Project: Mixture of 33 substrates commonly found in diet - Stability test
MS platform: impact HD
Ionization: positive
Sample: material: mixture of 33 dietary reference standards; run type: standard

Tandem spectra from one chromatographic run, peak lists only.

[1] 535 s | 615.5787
m/z (Th)	Rel. Int.
209.0814	2
267.1236	2
333.2076	2
369.1552	2
475.3365	2
481.2655	2
613.3425	2
615.5796	100

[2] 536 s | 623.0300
m/z (Th)	Rel. Int.
204.9731	7
289.9460	8
290.9256	6
307.1444	7
329.1544	6
331.9580	11
351.9573	6
373.9563	6
393.9733	8
413.9767	8
415.9696	16
455.9844	6
457.9757	8
475.9937	25
477.9859	34
478.9958	8
540.0057	100
558.0161	20
559.0164	6
620.4409	7
621.4178	8
623.0305	90

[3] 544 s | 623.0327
m/z (Th)	Rel. Int.
107.9676	6
196.9939	10
211.0922	6
245.9897	6
289.9507	6
291.9300	5
331.9529	6
351.9623	7
353.9580	8
393.9664	8
413.9731	10
415.9730	14
455.9888	12
457.9815	8
475.9953	26
477.9916	49
478.9906	8
540.0059	86
541.0023	9
558.0127	23
621.4241	6
623.0323	100

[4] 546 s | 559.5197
m/z (Th)	Rel. Int.
184.8907	4
196.9928	3
237.1091	3
559.5205	100

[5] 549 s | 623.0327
m/z (Th)	Rel. Int.
107.9679	8
196.9951	5
331.9549	6
333.9520	5
351.9627	7
393.9701	10
413.9782	9
415.9741	11
455.9877	16
475.9915	12
477.9859	20
540.0059	76
541.0074	5
558.0122	31
602.0303	4
623.0294	100

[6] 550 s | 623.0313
m/z (Th)	Rel. Int.
291.9399	4
331.9530	9
333.9475	4
351.9613	6
393.9701	14
413.9764	11
415.9747	11
455.9915	9
475.9934	17
477.9897	24
478.9931	5
540.0046	86
541.0081	8
558.0164	25
623.0305	100

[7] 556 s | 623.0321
m/z (Th)	Rel. Int.
184.8890	5
269.9394	5
287.9490	4
331.9553	8
351.9646	6
352.9486	4
353.9541	5
373.9604	5
393.9734	19
413.9764	12
415.9753	10
455.9920	11
475.9940	16
477.9891	25
540.0074	82
541.0098	14
558.0169	32
559.0098	4
579.9245	5
623.0315	100

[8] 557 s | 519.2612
m/z (Th)	Rel. Int.
80.9510	4
107.9679	4
140.0705	4
164.9389	3
176.0688	3
184.8895	13
186.9954	3
200.8631	3
230.9382	3
242.8465	3
244.8439	4
519.2607	100

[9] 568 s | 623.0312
m/z (Th)	Rel. Int.
289.9438	5
331.9549	8
351.9613	5
353.9552	4
373.9647	3
393.9717	14
413.9787	10
415.9731	9
455.9880	13
457.9839	4
475.9943	18
477.9901	29
478.9910	4
540.0063	74
541.0097	7
558.0181	28
623.0322	100

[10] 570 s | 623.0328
m/z (Th)	Rel. Int.
289.9436	5
291.9406	4
329.9593	4
331.9548	8
351.9625	5
353.9581	4
393.9705	14
413.9765	10
415.9724	10
455.9886	14
457.9831	4
475.9941	15
477.9896	28
540.0062	77
541.0084	8
558.0167	27
623.0312	100

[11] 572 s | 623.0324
m/z (Th)	Rel. Int.
289.9450	6
331.9544	8
351.9608	7
353.9563	4
393.9698	15
413.9772	10
415.9746	11
455.9871	15
457.9857	5
475.9928	18
477.9898	30
540.0060	78
541.0096	11
558.0179	30
623.0323	100

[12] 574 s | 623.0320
m/z (Th)	Rel. Int.
289.9437	5
290.9268	4
291.9428	4
331.9551	10
351.9616	9
353.9546	4
373.9669	4
393.9713	18
395.9687	4
413.9785	10
415.9726	13
455.9884	14
457.9836	5
475.9930	16
477.9903	32
478.9878	3
540.0065	84
541.0091	10
558.0159	30
559.0186	5
623.0320	100

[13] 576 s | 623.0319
m/z (Th)	Rel. Int.
289.9434	4
331.9558	8
351.9609	5
393.9706	13
413.9775	10
415.9734	9
455.9877	12
457.9821	5
475.9938	15
477.9897	28
478.9871	4
540.0067	73
541.0082	7
558.0175	26
623.0319	100

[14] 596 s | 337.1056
m/z (Th)	Rel. Int.
101.9514	46
105.9413	4
119.9606	25
134.9568	8
137.9712	14
150.9531	6
152.9678	9
168.9619	5
174.9852	6
178.9457	15
179.9648	37
196.9538	11
197.9753	68
198.9830	7
199.9715	5
215.9867	100
216.9931	10
217.9882	9
234.9879	5
258.9514	5
258.9899	15

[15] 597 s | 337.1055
m/z (Th)	Rel. Int.
90.9513	6
101.9507	45
119.9616	19
134.9566	9
137.9715	20
150.9512	5
152.9691	9
155.9806	9
164.9438	6
178.9480	18
179.9644	44
182.9491	7
196.9585	26
197.9755	96
198.9851	20
199.9728	5
215.9866	100
216.9843	6
217.9816	9
257.9821	8
258.9846	8
337.1074	14

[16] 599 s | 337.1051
m/z (Th)	Rel. Int.
101.9515	75
119.9631	29
134.9565	16
137.9721	19
150.9525	9
152.9675	13
155.9824	12
164.9470	8
178.9467	16
179.9647	38
196.9579	31
197.9752	92
198.9818	17
199.9733	11
200.9589	11
215.9865	100
216.9921	10
233.9955	8
257.9821	8
258.9908	19
276.9951	10
337.1003	7

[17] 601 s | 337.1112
m/z (Th)	Rel. Int.
101.9528	49
119.9627	13
134.9588	7
137.9742	7
150.9551	13
155.9863	11
178.9556	11
179.9680	44
196.9625	9
197.9794	78
198.9857	13
199.9772	8
215.9895	100
216.9934	8
217.9857	7
234.0010	7
234.9909	8
256.9641	8
257.9814	12
258.9932	7
275.9955	6
277.0044	6

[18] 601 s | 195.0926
m/z (Th)	Rel. Int.
70.9605	14
72.0831	16
72.9409	16
83.0645	9
90.9515	25
98.0642	8
100.9465	15
110.0744	16
118.0918	8
123.0095	9
123.0470	7
130.9698	9
131.9590	7
132.9618	81
138.0699	56
142.9566	20
148.9764	19
150.9726	100
152.9550	8
168.9806	13
173.9892	9
195.0929	25
